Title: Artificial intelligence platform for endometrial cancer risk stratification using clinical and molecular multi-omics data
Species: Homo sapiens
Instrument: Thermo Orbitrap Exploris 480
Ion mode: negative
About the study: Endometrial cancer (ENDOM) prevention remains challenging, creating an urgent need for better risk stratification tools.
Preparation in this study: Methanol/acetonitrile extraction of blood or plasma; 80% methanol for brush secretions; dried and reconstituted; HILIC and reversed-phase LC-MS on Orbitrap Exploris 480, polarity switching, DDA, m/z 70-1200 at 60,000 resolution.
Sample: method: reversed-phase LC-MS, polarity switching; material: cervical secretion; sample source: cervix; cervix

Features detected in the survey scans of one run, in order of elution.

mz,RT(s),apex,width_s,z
606.074,50,1.4e6,4,-
260.024,50,1.3e6,3,-
188.056,50,1.1e6,4,-
129.019,50,1.1e6,9,-
655.108,50,1.1e6,3,-
130.051,50,9.8e5,3,-
252.980,50,9.8e5,19,-
304.063,50,9.4e5,3,-
314.018,50,8.3e5,4,-
362.051,50,8.0e5,5,-
187.991,50,7.8e5,3,-
307.035,50,7.6e5,3,-
572.114,50,7.3e5,3,-
288.120,50,6.3e5,3,-
720.060,50,6.3e5,3,-
677.090,50,6.2e5,3,-
231.099,50,6.1e5,5,-
588.109,50,5.8e5,3,-
250.948,50,5.4e5,3,-
196.028,50,5.3e5,3,-
162.957,50,5.0e5,3,-
854.239,50,4.7e5,5,-
215.067,50,4.6e5,4,-
85.029,50,3.8e5,14,-
213.088,50,3.6e5,3,-
272.089,50,3.3e5,5,-
122.025,50,3.3e5,13,-
203.014,50,3.1e5,14,-
254.976,50,3.0e5,17,-
331.162,50,2.7e5,4,-
244.130,51,1.0e6,4,-
217.119,51,1.0e6,4,-
101.024,51,8.2e5,5,-
359.157,51,7.1e5,5,-
145.014,51,5.9e5,3,-
283.068,51,5.0e5,5,-
224.010,51,3.9e5,3,-
125.001,51,3.6e5,4,-
98.025,51,2.7e5,6,-
187.109,52,1.3e6,6,-
